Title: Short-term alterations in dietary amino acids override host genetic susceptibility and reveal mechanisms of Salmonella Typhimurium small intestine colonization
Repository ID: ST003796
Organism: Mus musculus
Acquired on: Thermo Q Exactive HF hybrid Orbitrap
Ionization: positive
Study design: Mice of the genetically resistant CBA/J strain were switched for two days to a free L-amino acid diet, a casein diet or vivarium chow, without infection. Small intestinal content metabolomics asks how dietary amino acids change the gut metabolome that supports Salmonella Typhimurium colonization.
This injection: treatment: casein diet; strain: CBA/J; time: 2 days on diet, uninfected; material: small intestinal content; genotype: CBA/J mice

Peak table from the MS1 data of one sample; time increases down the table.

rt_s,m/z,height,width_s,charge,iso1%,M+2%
94,408.3107,5.2e5,2,-,-,-
94,330.3364,4.4e5,4,-,-,-
94,344.3156,4.3e5,4,-,-,-
94,214.2165,4.1e5,4,-,-,-
94,396.1948,4.1e5,3,-,-,-
94,116.0705,5.6e5,24,-,-,-
94,88.0760,5.5e5,3,-,-,-
94,574.3602,4.6e5,6,-,-,-
94,393.2034,4.1e5,4,-,-,-
94,516.2995,2.1e6,4,1,19,-
94,468.3082,7.8e5,4,-,-,-
94,530.2973,6.1e5,3,1,44,-
94,700.3369,6.0e5,4,-,-,-
94,648.3737,6.2e5,3,1,45,-
94,155.1542,4.3e5,3,-,-,-
95,534.3093,3.1e6,5,-,-,-
95,908.5907,4.9e5,3,1,56,-
95,436.2693,4.3e5,6,-,-,-
95,536.3251,1.4e6,4,1,33,-
95,573.3566,1.3e6,6,-,-,-
95,418.3314,6.0e5,4,1,30,-
95,476.3064,4.2e5,4,-,-,-
95,535.3127,8.7e5,4,-,-,-
95,119.0855,4.0e5,7,-,-,-
96,996.5724,1.0e6,5,-,-,-
96,1016.6268,9.8e5,4,1,63,31
96,494.2566,8.0e5,4,-,-,-
96,129.3305,6.9e5,6,-,-,-
96,522.3251,4.2e5,5,-,-,-
96,543.3459,4.1e5,6,-,-,-
96,125.0738,4.8e5,5,-,-,-
96,557.3337,4.5e5,3,-,-,-
96,650.3896,6.6e5,4,1,55,-
96,462.2669,6.9e5,7,-,-,-
96,575.3723,6.8e5,4,1,48,-
97,499.3197,1.1e6,6,1,47,-
97,556.3300,1.1e6,7,-,-,-
97,522.2860,9.9e5,12,1,37,-
97,126.0219,6.1e5,7,-,-,-
97,1013.5791,1.0e6,5,-,-,-
97,545.3616,4.4e5,9,-,-,-
97,580.3512,2.9e6,6,1,32,6
97,402.2848,5.3e5,4,-,-,-
98,497.2761,2.5e6,7,1,15,7
98,995.5688,1.5e6,6,-,-,-
98,1014.5827,6.3e5,5,-,-,-
99,515.2868,1.5e6,6,1,16,14
100,247.1080,3.7e6,2,-,-,-
101,503.3145,1.1e6,11,-,-,-
102,536.2650,4.0e5,9,1,29,-
106,116.0705,5.3e5,6,-,-,-
107,74.0964,3.3e6,4,-,-,-
107,229.0974,8.2e5,7,-,-,-
107,622.4308,6.4e5,5,1,38,9
107,621.4106,5.2e5,7,-,-,-
107,599.3551,5.0e5,4,1,41,-
107,323.1964,4.7e5,6,-,-,-
108,334.2738,5.0e5,6,-,-,-
108,86.8232,1.6e6,4,-,-,-
108,484.3631,1.1e6,6,-,-,-
108,86.8240,7.2e5,4,-,-,-
108,823.4735,4.0e5,6,1,47,-
109,348.2967,1.1e6,2,-,-,-
109,346.2922,5.8e5,4,-,-,-
109,626.4261,5.2e5,4,1,43,-
109,345.6646,4.5e5,4,-,-,-
109,348.9431,4.2e5,4,-,-,-
109,436.3783,5.2e5,4,-,-,-
110,130.1590,3.4e6,3,-,-,-
110,534.3458,1.1e6,4,1,24,-
110,372.3471,8.2e5,5,-,-,-
110,401.3413,7.1e5,4,-,-,-
110,656.4364,4.7e5,4,-,-,-
110,300.2896,4.4e5,4,1,29,-
110,612.4103,2.8e6,4,1,36,8
110,97.0398,1.2e6,5,-,-,-
110,397.1790,7.6e5,4,-,-,-
110,595.3838,4.7e5,4,1,35,-
111,382.2586,6.3e5,4,1,32,-
111,456.3317,6.3e5,4,1,24,-
111,248.1142,2.5e6,5,1,14,7
111,430.3162,1.0e6,4,1,28,-
111,712.4250,6.2e5,4,-,-,-
111,234.2063,4.6e5,4,-,-,-
111,123.0552,8.6e5,1,-,-,-
111,350.2686,7.5e5,4,1,28,-
111,746.4044,7.4e5,5,1,51,-
111,228.0911,5.4e5,4,-,-,-
112,246.1017,3.7e6,4,-,-,-
112,269.0897,1.6e6,5,1,10,-
112,230.1008,8.8e5,5,-,-,-
112,155.1543,7.3e5,3,1,9,-
112,515.1906,2.8e6,4,1,25,9
112,492.2024,2.7e6,4,-,-,-
112,292.1657,1.3e6,5,-,-,-
112,711.4213,1.3e6,4,-,-,-
112,336.2895,7.6e5,4,-,-,-
112,744.3887,4.7e5,5,1,48,-
112,374.3626,5.5e5,4,1,25,-
112,418.2584,4.1e5,4,-,-,-
113,291.1453,1.6e6,5,-,-,-
113,548.3251,1.4e6,8,1,27,-
113,642.4208,7.0e5,6,1,39,-
113,330.2636,5.0e5,4,-,-,-
113,428.3005,4.1e5,5,-,-,-
115,239.1489,2.0e6,7,1,12,-
115,388.2538,8.4e5,7,1,18,-
116,480.2777,2.9e6,16,1,29,-
116,256.1753,8.7e5,7,-,-,-
116,432.2802,8.4e5,8,1,19,-
116,344.2277,7.9e5,8,-,-,-
116,300.2015,7.8e5,8,1,16,-
116,212.1492,6.1e5,7,-,-,-
116,573.3566,4.1e5,11,-,-,-
116,476.3065,6.2e5,9,-,-,-
117,124.0586,2.1e6,3,1,3,-
117,615.4294,8.1e5,7,-,-,-
117,151.0965,7.8e5,1,-,-,-
118,614.4261,2.3e6,7,-,-,-
118,480.3319,5.8e5,6,1,24,-
119,628.4053,6.0e5,11,-,-,-
119,116.0705,5.3e5,18,-,-,-
119,656.2746,4.0e5,8,1,44,-
119,520.2702,6.5e5,17,1,30,-
119,400.2804,5.1e5,8,-,-,-
119,79.0215,9.0e5,2,-,-,-
120,151.0965,2.0e6,3,1,7,-
120,298.0967,7.5e5,9,1,13,-
121,595.3499,8.7e5,10,1,35,9
121,593.3333,3.6e6,19,1,38,-
121,468.3319,6.9e5,11,-,-,-
121,79.0215,2.3e6,2,1,3,-
121,168.1231,6.9e5,7,-,-,-
122,400.2693,4.0e5,8,-,-,-
122,79.0215,2.0e6,2,-,-,-
122,529.2939,1.1e6,14,-,-,-
123,592.3210,7.9e5,13,-,-,-
123,456.1686,5.7e5,7,-,-,-
123,568.3396,2.2e6,12,1,32,-
123,79.0215,1.6e6,1,-,-,-
124,591.3175,2.1e6,15,-,-,-
124,550.3866,2.1e6,12,-,-,-
125,535.3128,7.7e5,11,-,-,-
125,544.3396,3.5e6,13,-,-,-
125,548.3709,1.4e6,13,1,42,-
125,551.3899,6.6e5,13,-,-,-
125,279.1338,4.9e5,6,1,21,-
126,289.1392,1.3e6,7,1,16,-
126,418.3314,5.9e5,11,-,-,-
126,546.3552,1.4e6,13,-,-,-
126,545.3430,1.1e6,14,-,-,-
126,534.3093,2.6e6,12,-,-,-
126,516.3004,1.7e6,12,1,24,7
127,485.2868,4.6e5,9,-,-,-
127,192.0689,1.0e6,4,-,-,-
127,92.0372,9.0e5,29,-,-,-
127,547.3583,5.3e5,14,-,-,-
127,116.0705,4.8e5,3,-,-,-
127,144.0656,4.2e5,5,-,-,-
127,454.3526,4.0e5,10,1,29,-
128,536.3251,1.4e6,14,-,-,-
128,517.3112,9.1e5,17,-,-,-
128,552.4027,6.5e5,8,1,33,-
129,526.3771,3.2e6,13,1,14,-
129,538.3865,1.0e6,11,-,-,-
129,536.3710,6.1e5,12,-,-,-
129,537.3283,4.6e5,12,-,-,-
129,131.0906,4.0e5,12,-,-,-
129,220.1180,3.7e6,1,-,-,-
129,122.0963,1.6e6,9,-,-,-
129,758.5691,7.0e5,10,1,45,-
130,317.1342,1.6e6,7,1,16,-
130,648.3739,8.6e5,10,-,-,-
130,542.3240,9.0e5,12,1,37,-
130,700.3371,5.4e5,11,1,46,-
131,508.3396,8.2e5,12,1,29,-
131,494.2568,7.4e5,13,-,-,-
131,518.3240,6.5e5,7,-,-,-
131,500.2952,5.6e5,2,-,-,-
131,184.0734,8.2e5,15,-,-,-
131,116.0705,4.2e5,10,-,-,-
132,511.3589,1.5e6,11,-,-,-
132,147.0440,9.4e5,5,-,-,-
132,222.0761,4.3e5,6,-,-,-
132,997.5846,1.2e6,20,-,-,-
132,124.0828,6.8e5,12,-,-,-
133,402.2848,1.5e6,10,-,-,-
133,74.0964,2.7e6,8,-,-,-
133,221.1213,1.3e6,5,-,-,-
133,127.0501,1.7e6,4,-,-,-
133,517.3120,6.1e5,2,-,-,-
134,491.2495,4.2e5,7,1,34,-
134,456.2225,7.9e5,7,-,-,-
134,496.3605,6.6e5,2,-,-,-
134,510.3917,6.5e5,8,1,27,-
134,499.3197,8.7e5,14,-,-,-
134,514.2658,8.5e5,8,1,40,-
134,998.5889,6.6e5,11,-,-,-
135,369.0538,5.2e5,9,-,-,-
135,102.1278,9.1e5,38,-,-,-
135,127.0501,1.9e6,2,-,-,-
135,494.3241,1.8e6,12,-,-,-
136,495.3273,4.8e5,11,-,-,-
137,500.3574,7.9e5,10,-,-,-
137,545.3614,6.5e5,18,-,-,-
137,522.3362,5.4e5,4,-,-,-
137,517.3514,5.2e5,5,-,-,-
137,500.3213,4.6e5,8,-,-,-
138,522.2860,8.6e5,27,-,-,-
138,331.2047,7.9e5,12,1,19,-
139,556.2573,7.9e5,10,-,-,-
140,503.3031,1.1e6,15,-,-,-
140,517.3124,9.1e5,16,-,-,-
140,139.0502,2.2e6,1,-,-,-
140,561.3369,6.2e5,8,-,-,-
140,74.0964,2.2e6,2,-,-,-
141,125.0739,5.5e5,15,-,-,-
141,502.2996,3.5e6,16,-,-,-
141,517.3078,7.9e5,14,-,-,-
141,1002.6035,7.5e5,16,-,-,-
141,502.3101,3.8e6,16,-,-,-
141,498.2684,6.8e5,16,-,-,-
142,74.0964,2.1e6,2,-,-,-
142,483.3274,1.9e6,15,-,-,-
142,480.3084,6.6e5,13,-,-,-
142,105.0699,4.9e5,18,-,-,-
142,995.5691,2.5e6,14,-,-,-
142,129.3305,8.4e5,17,-,-,-
143,515.2869,3.1e6,15,-,-,-
143,1016.6271,1.1e6,14,1,58,-
143,981.6201,5.3e5,9,1,69,-
143,129.3321,4.1e5,17,-,-,-
143,74.0964,2.0e6,3,-,-,-
143,478.2622,9.1e5,22,1,29,-
143,91.0545,5.9e5,18,-,-,-
144,517.3535,7.8e5,9,-,-,-
144,126.0219,6.9e5,17,-,-,-
144,301.1182,5.6e5,8,1,26,-
144,484.2892,1.2e6,24,-,-,-
144,638.3469,7.7e5,7,1,37,-
144,121.0396,5.0e5,7,-,-,-
144,500.3215,4.4e5,9,-,-,-
145,481.2813,4.9e5,17,-,-,-
145,466.2893,1.5e6,23,-,-,-
145,500.2867,5.3e5,2,-,-,-
145,996.5724,1.5e6,13,-,-,-
145,650.3896,1.1e6,12,1,47,10
145,1015.5832,7.6e5,14,1,33,-
146,468.3083,8.4e5,14,-,-,-
146,870.5544,5.4e5,13,1,57,-
146,573.3569,6.5e5,16,-,-,-
146,516.2793,5.6e5,14,-,-,-
146,1031.6096,7.8e5,12,-,-,-
147,531.3324,4.3e5,7,-,-,-
148,1013.5795,3.4e6,16,-,-,-
148,533.3055,3.2e6,30,-,-,-
148,74.0964,2.2e6,1,-,-,-
148,1030.6062,1.2e6,13,-,-,-
148,462.2670,6.5e5,13,-,-,-
148,468.3448,6.1e5,6,1,28,-
148,531.3334,5.0e5,4,-,-,-
148,516.2894,5.1e5,14,1,34,-
149,151.0754,6.2e5,8,-,-,-
149,132.8252,5.4e5,30,-,-,-
149,454.2927,1.1e6,12,-,-,-
149,575.3725,7.8e5,16,1,34,-
150,656.3136,1.1e6,8,1,33,-
150,467.2821,4.6e5,21,-,-,-
150,1014.5828,2.1e6,15,-,-,-
151,556.3301,1.1e6,15,1,35,-
151,358.2698,5.4e5,18,-,-,-
151,534.3189,4.6e5,15,-,-,-
151,92.0372,8.4e5,21,-,-,-
151,497.3042,5.9e5,13,-,-,-
151,420.1796,4.5e5,5,-,-,-
151,316.2118,5.3e5,7,-,-,-
151,228.1959,4.4e5,16,-,-,-
152,531.3336,5.4e5,5,-,-,-
152,375.1662,4.2e5,6,-,-,-
153,457.2113,1.1e6,12,-,-,-
153,303.1701,4.7e5,11,1,23,-
154,176.0740,3.0e6,2,-,-,-
154,243.1339,5.9e5,8,1,18,-
155,985.5845,5.2e5,13,1,72,20
155,74.0964,2.9e6,5,-,-,-
155,560.3356,8.6e5,6,-,-,-
155,385.1426,5.5e5,11,-,-,-
156,124.0393,7.9e5,1,-,-,-
156,373.1426,4.0e5,11,-,-,-
157,504.3182,2.1e6,15,-,-,-
157,546.3201,6.8e5,7,1,26,-
157,450.2670,7.2e5,16,1,31,-
159,177.0773,5.9e5,9,-,-,-
159,566.3356,8.6e5,18,-,-,-
159,100.1122,4.8e5,9,1,8,-
159,925.5195,6.5e5,7,1,48,22
160,74.0964,3.2e6,7,-,-,-
161,371.1269,8.3e5,10,-,-,-
161,97.0762,6.5e5,2,-,-,-
163,346.2222,6.7e5,7,-,-,-
163,555.3095,5.3e5,9,-,-,-
163,252.1090,3.4e6,1,-,-,-
164,261.1445,2.0e6,6,1,13,-
164,500.3577,4.0e5,20,-,-,-
164,97.0762,8.3e5,4,-,-,-
164,332.1814,4.3e5,6,-,-,-
164,132.1019,4.2e5,6,1,13,-
165,136.0618,2.2e6,2,-,-,-
165,559.3408,6.9e5,22,1,31,-
165,466.3162,3.1e6,8,1,29,-
165,483.3428,1.7e6,7,-,-,-
165,92.0372,8.4e5,2,-,-,-
166,486.2880,9.2e5,18,-,-,-
166,1027.5586,7.0e5,11,-,-,-
166,378.2385,5.8e5,9,-,-,-
166,484.3461,5.4e5,7,-,-,-
166,448.3056,4.9e5,7,1,28,-
167,246.1700,2.4e6,9,1,14,-
167,92.0372,7.5e5,7,-,-,-
167,97.0762,7.7e5,4,1,7,-
167,1028.5620,4.0e5,10,-,-,-
168,488.2390,7.2e5,11,1,16,-
168,536.2649,1.0e6,12,-,-,-
169,301.1181,3.9e5,9,1,20,-
170,250.1284,4.6e5,9,1,16,23
170,630.4208,4.5e5,11,-,-,-
171,116.0705,5.0e5,20,-,-,-
171,553.2940,4.8e5,10,-,-,-
171,253.1066,8.4e5,10,-,-,-
172,344.2066,7.3e5,8,-,-,-
172,97.0762,5.2e5,1,-,-,-
174,666.3845,5.1e5,13,-,-,-
175,92.0372,6.6e5,2,-,-,-
175,376.2226,4.1e5,16,-,-,-
175,102.1278,6.6e5,9,-,-,-
177,92.0372,8.2e5,5,-,-,-
177,582.3283,8.8e5,8,1,33,-
177,302.1961,1.6e6,6,1,17,-
178,344.2542,1.2e6,15,-,-,-
179,83.0608,6.4e5,8,-,-,-
179,226.1801,4.0e5,21,-,-,-
179,534.3032,4.0e5,3,-,-,-
180,533.3488,2.0e6,4,1,29,-
180,504.2069,4.2e5,5,-,-,-
181,126.0219,1.8e6,3,-,-,-
181,533.2873,5.2e5,3,-,-,-
181,560.3347,6.2e5,12,-,-,-
181,534.3520,6.1e5,2,-,-,-
183,533.3718,5.0e5,6,1,30,-
183,417.2339,5.2e5,7,-,-,-
183,473.2790,4.7e5,10,-,-,-
183,533.3491,2.8e6,4,1,30,-
183,126.0219,1.9e6,3,-,-,-
183,533.2873,6.2e5,4,1,29,-
183,533.3833,4.1e5,4,-,-,-
183,480.2982,4.5e5,7,-,-,-
184,559.3406,1.0e6,19,-,-,-
184,501.2874,6.2e5,19,-,-,-
184,533.2807,4.4e5,2,-,-,-
184,133.5814,4.2e5,18,-,-,-
185,533.3491,2.5e6,3,-,-,-
185,137.0457,7.5e5,1,-,-,-
185,533.2673,4.0e5,4,-,-,-
186,133.3307,1.6e6,18,-,-,-
186,114.6202,4.5e5,15,-,-,-
186,516.3170,8.4e5,9,-,-,-
186,497.2757,5.0e5,6,-,-,-
186,137.0458,2.7e6,1,-,-,-
187,533.3062,3.1e6,18,-,-,-
187,126.0218,2.2e6,2,-,-,-
187,516.2805,9.5e5,9,-,-,-
187,1034.5933,3.1e6,17,-,-,-
187,500.2945,1.9e6,20,1,15,-
187,533.2942,1.3e6,6,-,-,-
187,159.1168,8.2e5,12,-,-,-
187,157.1012,4.4e5,17,-,-,-
187,1032.0909,1.6e6,14,-,-,-
188,279.1701,2.2e6,9,1,17,-
188,533.2874,7.1e5,2,-,-,-
189,533.3012,2.7e6,19,1,32,-
189,438.2386,1.7e6,24,1,31,-
189,116.0704,5.6e5,7,-,-,-
189,874.4372,5.4e5,9,-,-,-
189,131.0855,4.2e5,20,-,-,-
189,533.3625,6.6e5,16,-,-,-
189,1042.1055,5.6e5,5,-,-,-
190,92.0372,8.7e5,22,-,-,-
190,1033.0921,6.2e5,14,-,-,-
190,1049.1173,6.1e5,7,-,-,-
190,773.9438,1.1e6,11,2,109,-
190,533.2764,5.2e5,2,-,-,-
190,147.1168,4.1e5,7,-,-,-
190,533.3774,5.5e5,3,-,-,-
190,1039.0943,5.1e5,11,-,-,-
191,1040.1024,2.2e6,13,2,97,-
191,652.3371,9.1e5,7,1,37,-
191,133.5798,7.3e5,19,-,-,-
191,790.9702,6.7e5,6,1,43,-
191,783.9595,6.0e5,5,-,-,-
191,781.4497,4.7e5,8,2,91,-
